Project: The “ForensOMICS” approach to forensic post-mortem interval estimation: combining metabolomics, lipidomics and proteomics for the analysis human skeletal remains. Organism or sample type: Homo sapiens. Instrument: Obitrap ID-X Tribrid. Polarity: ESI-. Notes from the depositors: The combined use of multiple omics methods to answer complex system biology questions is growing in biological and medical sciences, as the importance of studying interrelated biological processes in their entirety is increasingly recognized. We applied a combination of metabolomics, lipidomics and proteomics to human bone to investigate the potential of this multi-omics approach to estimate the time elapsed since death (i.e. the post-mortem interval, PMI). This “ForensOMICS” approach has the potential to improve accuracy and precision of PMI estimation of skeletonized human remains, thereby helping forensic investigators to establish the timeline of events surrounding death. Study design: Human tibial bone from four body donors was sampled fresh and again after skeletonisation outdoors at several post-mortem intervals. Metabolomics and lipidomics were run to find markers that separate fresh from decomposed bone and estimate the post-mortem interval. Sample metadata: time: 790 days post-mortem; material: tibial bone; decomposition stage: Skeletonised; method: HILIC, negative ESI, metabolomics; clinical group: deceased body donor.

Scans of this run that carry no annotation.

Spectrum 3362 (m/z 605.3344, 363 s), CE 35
83.0336	10
93.1245	11
100.9330	100
105.0191	10
115.9201	59
121.9971	12
158.9748	68
312.7337	10
324.2619	11
337.1719	12
366.4036	12

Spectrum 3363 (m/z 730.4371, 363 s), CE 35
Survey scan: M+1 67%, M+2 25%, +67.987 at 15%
182.1024	47
188.7952	41
195.8359	44
224.0849	42
225.0712	46
231.2283	47
464.2894	59
494.6554	55
510.5129	51
510.5569	52
554.3290	73
589.1013	48
596.3854	100
686.4321	83

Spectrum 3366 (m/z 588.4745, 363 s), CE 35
82.0943	40
109.0322	43
112.9851	100
163.0698	44
248.8989	90
248.9592	45
273.0564	39
316.8869	93
384.8727	79
427.4543	44

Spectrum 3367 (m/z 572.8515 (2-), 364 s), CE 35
142.4724	8
164.9264	12
173.4048	100
174.9553	22
225.0113	8
232.9122	11
242.9427	11
300.9003	14
368.8886	16
526.3367	19
639.5168	11
878.5118	11
940.5243	11
1064.8541	12

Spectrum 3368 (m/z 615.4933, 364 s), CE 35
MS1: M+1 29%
84.0580	67
85.8960	65
88.0674	63
102.9880	64
182.0489	69
260.3128	72
310.3725	78
363.4003	73
410.2566	74
500.6531	77
526.4551	100

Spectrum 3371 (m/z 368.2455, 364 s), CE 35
122.0825	15
156.9977	23
199.0445	33
224.0759	39
293.0026	16
296.0968	47
305.1655	14
324.0917	100

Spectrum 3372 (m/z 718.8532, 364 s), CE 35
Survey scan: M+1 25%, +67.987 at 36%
83.8713	28
98.9070	31
174.9564	100
242.9429	65
268.6991	31
310.9306	40
401.7339	35
438.3147	36
446.8442	37
498.5337	34
672.3618	48

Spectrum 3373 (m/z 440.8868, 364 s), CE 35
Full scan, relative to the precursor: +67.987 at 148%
108.8581	18
113.0087	19
146.9603	25
155.0116	16
170.0966	17
174.9552	100
304.9124	67
314.2140	16

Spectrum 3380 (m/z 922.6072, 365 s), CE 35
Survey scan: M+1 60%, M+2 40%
96.9967	9
108.0049	15
153.8750	18
172.1149	15
186.1407	18
252.7561	22
259.8882	20
367.1662	21
637.1229	20
793.4016	24
876.6014	100

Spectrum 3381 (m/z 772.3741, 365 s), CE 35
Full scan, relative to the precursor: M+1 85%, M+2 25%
100.9330	43
115.9200	17
158.9745	52
177.1081	12
177.1161	13
184.8786	14
191.0464	15
276.0154	13
381.9193	15
435.2951	14
436.0550	15
462.2839	69
594.3809	100
726.4785	55

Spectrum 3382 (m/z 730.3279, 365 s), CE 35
100.9334	17
115.9207	12
158.9756	30
316.0493	9
462.2884	80
485.9694	8
534.8612	8
552.3391	60
554.3159	9
594.3860	45
624.4681	11
674.6255	9
684.4360	100

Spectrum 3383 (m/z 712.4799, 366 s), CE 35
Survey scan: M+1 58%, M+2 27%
100.9337	100
106.9725	26
115.9205	46
158.9758	77
180.1226	27
240.2157	27
426.3278	26
441.0062	26
461.3060	27
644.8864	28

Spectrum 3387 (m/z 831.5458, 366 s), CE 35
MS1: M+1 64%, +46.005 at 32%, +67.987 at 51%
88.9444	20
104.9386	27
112.9848	100
202.2335	44
577.5364	42
703.5331	69
714.5196	46
812.4293	48

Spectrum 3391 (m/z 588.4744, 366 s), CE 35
112.9851	100
154.8932	31
248.8987	48
325.3862	34
366.0655	33
370.3712	32
374.7891	35
380.4461	37
457.4286	34
476.2655	35
496.9093	37
540.0063	32
551.0383	40
588.4748	40

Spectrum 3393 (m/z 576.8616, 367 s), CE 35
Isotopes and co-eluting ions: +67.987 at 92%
76.9912	11
88.8684	11
142.9974	12
174.9552	71
189.0169	13
304.9124	100
388.6643	13
409.4659	12
419.2989	14

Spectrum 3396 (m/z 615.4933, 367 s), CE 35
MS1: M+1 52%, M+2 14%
97.0528	88
113.0721	84
151.8934	87
165.1802	89
200.1878	95
368.0674	97
417.2856	92
462.7488	89
493.7170	95
581.2200	100

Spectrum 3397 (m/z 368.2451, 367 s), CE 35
128.1002	18
171.9819	18
224.0763	60
226.0169	19
266.0135	26
287.9461	18
296.0962	56
324.0915	100
324.7247	20

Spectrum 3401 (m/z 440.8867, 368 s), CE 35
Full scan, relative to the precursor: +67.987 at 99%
146.9605	36
174.9553	100
228.0456	16
304.9120	77
424.9314	16

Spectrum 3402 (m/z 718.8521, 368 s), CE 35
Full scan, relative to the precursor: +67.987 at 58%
174.9564	100
234.8181	24
236.1636	27
242.9433	33
243.9813	27
310.8704	36
310.9317	30
378.8600	28
378.9185	31
426.3894	30
431.0869	27
438.0887	25
464.9012	29
672.3601	39

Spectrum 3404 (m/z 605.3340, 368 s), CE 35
76.0982	10
89.9547	12
96.1181	14
100.9330	100
112.9853	28
115.9200	35
157.9954	12
158.9749	58
160.0780	13
271.1208	12
334.7148	12
539.5153	13
544.3763	14
565.4636	13

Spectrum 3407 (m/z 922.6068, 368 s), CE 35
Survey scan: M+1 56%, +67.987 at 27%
94.0908	9
95.8839	8
114.1459	10
209.1945	13
244.7865	13
255.9854	13
316.7921	13
435.5297	14
519.4611	15
525.8908	14
636.9756	14
876.6022	100

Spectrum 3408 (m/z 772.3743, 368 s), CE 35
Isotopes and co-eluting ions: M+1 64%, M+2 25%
100.9329	41
115.9202	21
158.9746	45
175.0220	14
179.8453	15
239.2237	16
269.8241	15
301.3713	15
335.9073	13
339.2237	14
462.2845	100
594.3807	72
726.4797	59
757.5720	19

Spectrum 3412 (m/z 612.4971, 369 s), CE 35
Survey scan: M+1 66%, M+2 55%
164.0711	38
203.0432	26
243.8112	21
480.2961	26
531.8251	24
612.4996	100

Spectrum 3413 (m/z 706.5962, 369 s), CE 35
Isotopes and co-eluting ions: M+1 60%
81.0647	36
94.9981	36
175.0010	40
189.0100	39
234.8645	42
660.5956	100

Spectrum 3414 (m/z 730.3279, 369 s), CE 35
100.9336	22
115.9207	23
158.9754	26
175.0604	11
177.8343	11
375.2400	18
447.2808	13
458.3123	11
462.2886	100
510.7610	11
512.7389	13
552.3383	90
594.3857	79
684.4358	96

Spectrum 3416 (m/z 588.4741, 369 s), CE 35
81.9256	51
112.9852	100
153.9082	65
163.8572	65
166.1548	54
169.0555	50
248.8990	65
285.0752	57
399.7729	66

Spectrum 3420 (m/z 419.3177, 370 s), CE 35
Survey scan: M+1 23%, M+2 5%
77.1086	30
89.0240	100
95.0417	31
95.0459	30
148.9562	57
154.0011	32
173.9709	33
230.9864	35
284.9298	34
357.2806	72
375.2720	38

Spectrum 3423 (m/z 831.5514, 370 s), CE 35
95.0001	45
112.0263	61
112.9847	84
119.9288	67
135.8527	65
288.1320	82
446.2114	100
538.8410	98
597.6768	88

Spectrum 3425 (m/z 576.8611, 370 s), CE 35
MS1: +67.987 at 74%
174.9552	82
189.0991	13
304.9125	100
332.7035	14
347.0237	13
391.2693	11
538.3701	13
558.4207	16

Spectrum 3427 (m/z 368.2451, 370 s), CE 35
80.9073	21
93.9291	23
96.1272	26
122.9070	20
199.0443	26
212.0752	20
224.0761	62
296.0965	31
324.0919	100
347.8828	25

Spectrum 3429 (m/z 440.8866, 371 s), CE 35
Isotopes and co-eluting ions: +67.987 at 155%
146.9603	39
158.0571	16
174.9552	100
185.9546	11
304.9123	66
314.8924	15
319.9125	12

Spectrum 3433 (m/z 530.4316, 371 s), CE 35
76.9184	44
84.0086	100
93.9070	38
149.9913	42
174.9553	40
457.0911	41
493.9766	42

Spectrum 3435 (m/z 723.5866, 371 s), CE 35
133.0720	82
165.0105	80
199.0954	80
217.1143	81
324.1014	85
401.2242	84
491.4705	100
544.9223	88
599.9497	87

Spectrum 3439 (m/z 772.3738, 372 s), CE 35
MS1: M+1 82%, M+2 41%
100.9329	38
115.9198	16
158.9744	56
170.1297	10
181.0665	12
190.7863	12
320.7400	14
462.2844	97
576.3124	14
594.3810	100
644.7835	17
723.6896	13
726.4783	65
767.8331	12

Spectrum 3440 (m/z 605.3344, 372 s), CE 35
100.9329	100
112.9853	15
115.9200	45
158.9745	71
225.1041	13
226.2641	12
321.9801	12
390.9428	13
544.5278	13

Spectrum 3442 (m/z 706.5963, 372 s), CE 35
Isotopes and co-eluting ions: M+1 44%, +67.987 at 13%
89.0345	14
98.0392	14
150.9890	17
253.1512	18
556.4824	17
642.5825	29
660.5956	100
690.9765	16

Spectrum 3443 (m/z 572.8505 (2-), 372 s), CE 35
164.9263	21
173.4035	100
173.4128	25
174.9547	24
300.9019	12
310.9294	12
368.8884	16
399.9759	10
445.0792	11
508.3299	11
526.3356	14
810.9658	12
922.2006	11
1105.3315	13

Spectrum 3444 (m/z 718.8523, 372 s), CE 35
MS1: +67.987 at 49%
174.9564	100
242.9440	68
305.8531	26
323.3089	25
357.1467	25
378.9191	49
672.3611	50

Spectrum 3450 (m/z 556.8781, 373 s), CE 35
84.0036	40
98.9854	50
110.9493	46
143.1800	45
144.9853	41
148.9560	100
163.0282	41
192.1846	40
218.2027	43
260.8727	40
284.9315	56
352.9169	52
528.1498	48

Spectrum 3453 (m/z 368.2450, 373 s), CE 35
181.0337	28
199.0442	25
224.0761	57
296.0967	58
324.0919	100

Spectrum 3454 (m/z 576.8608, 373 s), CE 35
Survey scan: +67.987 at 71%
94.0686	12
143.1784	14
159.0703	13
174.9552	77
213.1021	12
273.2117	14
293.2170	13
304.9128	100
533.0648	14
558.4246	23

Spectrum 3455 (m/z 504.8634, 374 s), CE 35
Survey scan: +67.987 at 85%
138.1080	22
164.9264	100
174.9552	80
285.7036	22
484.3932	28
486.8492	26
487.4439	26
498.3262	24

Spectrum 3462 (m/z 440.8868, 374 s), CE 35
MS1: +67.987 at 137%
146.9599	23
174.9550	100
187.9278	13
189.0282	13
254.2986	12
287.9548	12
304.9123	57

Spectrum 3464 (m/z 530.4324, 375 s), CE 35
84.0085	100
126.0032	25
176.2174	24
207.8108	23
228.1503	23

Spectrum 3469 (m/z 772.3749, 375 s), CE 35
100.9330	30
115.9198	28
158.9745	57
239.1610	13
333.3253	13
375.2363	16
454.7195	11
462.2853	65
485.4684	13
546.4865	22
573.5245	11
594.3817	100
726.4790	50
726.5511	96

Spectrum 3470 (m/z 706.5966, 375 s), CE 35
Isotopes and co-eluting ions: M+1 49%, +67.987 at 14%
86.9069	20
102.9456	17
195.0939	20
354.0866	19
437.8916	19
642.5858	31
660.5967	100

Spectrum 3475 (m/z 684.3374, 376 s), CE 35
91.0104	22
100.9329	37
112.9849	67
197.0566	27
297.0445	25
335.0220	27
506.3204	100
517.8391	23
597.0878	23
623.9900	24
638.4166	82

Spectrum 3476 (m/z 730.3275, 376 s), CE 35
100.9337	32
115.9209	19
158.9753	24
187.9104	10
301.0952	10
349.8906	10
425.2647	10
462.2887	57
500.3206	10
552.3388	70
566.1935	10
594.3857	64
652.7480	10
684.4359	100

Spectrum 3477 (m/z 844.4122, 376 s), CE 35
100.9331	75
108.8667	35
115.9202	62
119.9650	40
140.0663	47
158.9747	100
253.2601	60
254.0033	60
371.1576	55
776.6971	77

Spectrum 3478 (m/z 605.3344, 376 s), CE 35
83.9681	15
100.9331	97
106.9772	15
112.9851	15
115.9200	60
158.9747	100
165.8136	15
279.2340	22
394.8427	15
457.0444	16
544.0073	17
559.4727	28

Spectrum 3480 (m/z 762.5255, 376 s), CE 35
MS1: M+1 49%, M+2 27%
85.9246	12
114.9758	18
123.1031	17
157.9090	21
265.0670	24
284.7520	24
324.6964	27
726.5488	76
762.5294	100

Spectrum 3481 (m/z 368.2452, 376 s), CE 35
156.9976	20
199.0445	28
224.0762	58
256.8096	18
268.0652	16
294.1714	16
296.0971	50
324.0917	100

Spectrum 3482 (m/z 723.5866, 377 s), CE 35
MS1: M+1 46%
88.9235	93
145.8558	100
180.2040	83
586.3879	90
632.8787	92

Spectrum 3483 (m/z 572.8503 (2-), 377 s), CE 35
147.2924	17
147.3014	24
147.3105	51
147.3203	27
147.3295	21
164.9260	27
173.4056	100
174.9549	32
232.9124	17
368.8902	37
374.9905	16
480.2962	24
526.3350	28
662.6773	15

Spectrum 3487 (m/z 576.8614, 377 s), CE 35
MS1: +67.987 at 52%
130.0724	13
137.9350	13
142.1144	12
146.9608	15
163.0437	13
173.9566	13
174.9552	75
193.9807	12
304.9126	100
344.8695	12
358.3139	12
391.4696	13
430.1407	14
459.0864	13

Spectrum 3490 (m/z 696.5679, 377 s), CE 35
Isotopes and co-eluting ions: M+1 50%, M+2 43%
81.0504	87
136.1464	100
195.8592	90
219.8208	82
651.6722	90

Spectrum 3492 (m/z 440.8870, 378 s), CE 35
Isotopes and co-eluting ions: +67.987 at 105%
110.1424	14
111.0417	12
146.9604	26
174.9552	100
195.2442	11
241.8453	13
287.7812	13
304.9128	92
308.0832	13
317.7154	12
332.2017	17

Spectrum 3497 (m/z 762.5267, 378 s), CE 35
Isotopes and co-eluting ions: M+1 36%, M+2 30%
93.9031	6
97.9944	6
101.0854	8
107.1295	7
115.1358	8
320.0322	11
627.5197	21
628.5206	100
637.8053	13
665.5966	17
679.6048	12
697.9216	13
718.5710	78
726.5474	28

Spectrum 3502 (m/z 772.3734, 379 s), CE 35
100.9328	5
101.0237	3
115.9198	4
158.9743	6
225.2208	4
271.2261	3
292.2626	3
296.2572	2
462.2840	10
546.4862	13
564.4961	9
594.3802	15
726.4804	8
726.5491	100

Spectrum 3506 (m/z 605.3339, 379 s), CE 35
100.9330	88
103.0494	13
112.9852	21
115.9201	56
128.1170	14
158.9748	100
231.8972	15
251.2542	12
277.3257	12
325.3457	14
591.0867	12

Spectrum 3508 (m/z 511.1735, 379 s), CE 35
102.9563	61
112.9850	35
118.9583	23
170.9435	29
208.9756	21
238.0181	22
238.9305	31
306.9165	26
315.0615	43
333.0713	100
343.4164	22
386.0919	27
391.2162	22
465.1688	60

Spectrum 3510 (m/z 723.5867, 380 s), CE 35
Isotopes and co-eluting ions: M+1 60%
83.4578	33
104.7584	32
118.6517	31
124.4802	29
125.4114	30
131.7272	28
139.8041	32
147.5918	31
155.7036	32
173.4016	100
173.4109	86
187.9969	30
294.4960	37

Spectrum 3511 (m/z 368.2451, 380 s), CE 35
70.0911	14
81.0641	12
101.0998	13
123.9972	13
124.0690	12
145.9734	13
159.1563	13
224.0762	33
233.9978	14
268.0657	17
296.0965	44
324.0918	100
353.3870	16

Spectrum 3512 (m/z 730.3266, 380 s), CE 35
100.9336	28
115.9211	10
158.9753	24
188.1911	10
224.9483	10
281.9622	11
375.2396	17
462.2881	100
494.3215	12
552.3391	87
594.3854	73
620.9113	9
623.4177	10
684.4358	96

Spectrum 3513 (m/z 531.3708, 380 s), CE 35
84.0085	100
123.1576	58
145.0247	59
165.8219	62
168.8189	62
174.9549	74
370.3073	65
515.8334	75

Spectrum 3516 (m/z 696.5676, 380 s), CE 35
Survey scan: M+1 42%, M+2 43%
141.9565	88
267.1671	84
267.8997	69
404.7509	75
427.0795	83
487.2664	80
524.6395	100
647.4525	92
665.5850	83

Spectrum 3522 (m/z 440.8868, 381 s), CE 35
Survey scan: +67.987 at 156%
68.1010	19
146.9603	50
174.9551	100
206.7669	19
304.9124	94
426.9857	18

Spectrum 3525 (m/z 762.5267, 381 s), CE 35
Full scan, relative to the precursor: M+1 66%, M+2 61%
115.8776	18
135.0536	20
137.1171	19
149.0355	19
204.9987	28
230.1910	25
275.7698	23
410.4245	27
503.3672	26
526.5938	26
726.5510	92
762.5261	100

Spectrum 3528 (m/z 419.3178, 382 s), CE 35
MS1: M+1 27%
78.9293	28
89.0239	100
94.0893	31
136.0055	30
148.9560	30
165.9343	27
216.9434	32
327.6824	28
356.1841	31
357.2817	65
375.2720	31
382.0704	34

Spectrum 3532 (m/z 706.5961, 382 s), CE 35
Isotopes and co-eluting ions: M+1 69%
87.8668	39
161.8874	35
183.9357	35
242.9594	34
255.7189	37
274.7769	30
330.8715	37
375.0186	34
589.0344	38
604.2447	36
631.9308	36
660.5968	100
674.1288	36

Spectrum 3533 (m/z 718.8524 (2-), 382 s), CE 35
147.2924	18
147.3016	22
147.3106	63
147.3204	34
147.3288	21
173.4086	100
174.9552	46
242.9424	53
269.9506	17
310.9300	18
378.9168	32
446.9048	19
672.3600	42
824.8059	18

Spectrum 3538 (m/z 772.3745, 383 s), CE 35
100.9328	20
115.9200	7
158.9744	14
166.8433	5
225.2213	8
257.0977	6
320.8299	7
462.2844	38
485.4457	8
546.4877	19
564.4980	12
594.3813	68
726.4764	40
726.5506	100

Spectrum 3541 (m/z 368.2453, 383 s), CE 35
68.9828	15
105.8643	15
123.9499	17
166.1927	14
183.1980	16
184.9190	14
199.0438	27
224.0757	59
249.9774	19
266.0135	25
268.0656	22
296.0967	61
324.0916	100

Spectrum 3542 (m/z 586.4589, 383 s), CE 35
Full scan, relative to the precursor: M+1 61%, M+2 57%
79.9461	44
89.0297	43
299.9471	47
403.6527	45
480.2952	92
540.3533	100

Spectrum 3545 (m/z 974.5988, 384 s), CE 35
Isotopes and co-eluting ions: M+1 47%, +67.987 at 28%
99.0009	21
106.8493	23
112.9852	26
145.1137	24
147.0730	27
147.8248	23
235.2095	33
477.1517	38
601.3035	40
676.9047	40
860.6082	100

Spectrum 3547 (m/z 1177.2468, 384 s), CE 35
135.8927	61
136.1296	61
174.0421	73
409.2927	89
421.8058	97
538.9676	100
633.0583	97
678.7876	92

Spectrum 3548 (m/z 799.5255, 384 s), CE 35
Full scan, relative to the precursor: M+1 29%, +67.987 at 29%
96.9594	100
96.9691	29
126.1401	17
136.8319	24
234.7600	28
250.8610	28
360.0563	29
399.8005	29
482.3946	29
572.3630	31

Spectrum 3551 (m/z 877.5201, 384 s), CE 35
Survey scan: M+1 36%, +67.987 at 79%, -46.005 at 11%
97.0229	6
128.8892	8
139.9677	10
143.9253	8
146.9603	48
168.9814	8
174.9550	100
255.7316	14
265.8725	10
644.0732	13
699.5604	28
741.6050	41
831.6509	28

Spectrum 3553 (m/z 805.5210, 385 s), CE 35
102.9562	14
184.9936	5
261.0741	5
265.1220	5
396.0811	7
451.6998	6
470.8048	5
509.2085	6
627.5183	100
666.4255	7
687.5415	17
742.2506	5
759.6146	55
762.8853	6

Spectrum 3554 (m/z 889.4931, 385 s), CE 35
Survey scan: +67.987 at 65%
186.9282	43
208.2148	27
295.2687	33
318.7894	36
370.7074	32
431.2273	36
439.2074	31
562.0037	37
562.0535	39
687.5461	63
691.6327	33
762.4286	50
809.4323	37
821.5078	100

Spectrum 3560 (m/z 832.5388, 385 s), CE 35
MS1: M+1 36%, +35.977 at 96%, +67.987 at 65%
104.9504	30
105.1094	32
129.9749	43
148.8862	37
175.8466	40
255.9670	52
316.9562	47
333.8180	49
405.3813	47
489.7638	48
688.5441	74
786.4452	100

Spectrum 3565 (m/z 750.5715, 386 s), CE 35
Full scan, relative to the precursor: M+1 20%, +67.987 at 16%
168.0419	13
169.0454	3
170.0459	4
688.5450	10
689.5475	12
690.5508	100

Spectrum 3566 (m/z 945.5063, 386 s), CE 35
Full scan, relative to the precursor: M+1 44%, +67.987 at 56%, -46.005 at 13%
97.0070	5
110.9627	5
146.9601	27
166.8836	9
174.9550	100
177.8398	7
184.0496	6
242.9425	25
251.1257	10
256.2973	9
645.7589	9
898.1840	9

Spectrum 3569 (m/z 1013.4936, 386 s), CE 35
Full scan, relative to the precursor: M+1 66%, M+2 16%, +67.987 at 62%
146.9603	29
174.9551	100
242.9423	34
253.8489	11
276.8625	13
299.1121	15
310.9291	13
313.8275	13
326.2160	11
337.1845	12
426.9888	12
460.7413	12
633.1319	12
756.6122	14

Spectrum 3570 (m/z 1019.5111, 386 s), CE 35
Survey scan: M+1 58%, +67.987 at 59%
112.9849	100
180.9719	29
197.8868	18
221.9960	22
248.8987	29
248.9588	81
282.0715	19
308.3048	21
484.1698	22
528.7550	23
566.2012	21
611.6886	21
672.8778	25
917.8517	21

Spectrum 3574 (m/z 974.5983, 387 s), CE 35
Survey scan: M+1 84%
117.9932	56
131.0834	51
167.1386	62
191.8102	67
341.6824	74
416.8189	77
672.0394	74
745.4025	100
848.3718	90

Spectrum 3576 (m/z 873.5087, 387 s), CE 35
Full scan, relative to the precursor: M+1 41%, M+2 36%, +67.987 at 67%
97.9844	11
102.9561	62
107.0639	13
116.9224	14
116.9316	13
121.0861	16
133.1093	17
367.7601	21
367.7889	20
472.4746	21
543.6678	23
687.5408	100
796.5095	24

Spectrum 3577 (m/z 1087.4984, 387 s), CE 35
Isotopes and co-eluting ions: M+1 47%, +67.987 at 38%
105.0179	23
109.0925	24
112.9850	63
142.8373	27
154.1764	32
205.9514	37
217.0562	35
230.9661	36
244.1593	38
248.9593	100
295.2028	36
383.7614	39
740.4922	43
1062.6587	42

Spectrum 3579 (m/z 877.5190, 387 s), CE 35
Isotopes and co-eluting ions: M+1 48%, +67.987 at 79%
118.9655	8
146.9602	45
174.9550	100
177.9859	5
239.1081	5
263.1723	4
265.8524	5
267.1266	4
369.2520	5
387.3785	5
400.3236	5
699.5554	15
741.6071	17
831.6528	18

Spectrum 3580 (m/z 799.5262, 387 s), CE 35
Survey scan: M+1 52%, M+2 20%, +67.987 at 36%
96.9594	100
137.9196	7
141.1008	7
159.2081	7
196.0406	8
228.2164	9
236.8168	9
356.1663	9
359.3388	9
363.1819	10
452.3703	10
592.7789	10
687.5406	11
799.5292	41

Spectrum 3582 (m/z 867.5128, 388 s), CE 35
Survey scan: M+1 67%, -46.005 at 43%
96.9595	100
96.9689	37
119.0523	25
128.1690	30
150.8675	33
164.9466	92
164.9565	53
171.0570	34
173.9665	31
200.1918	38
404.1957	43
498.7558	48
610.3954	39
702.1269	46
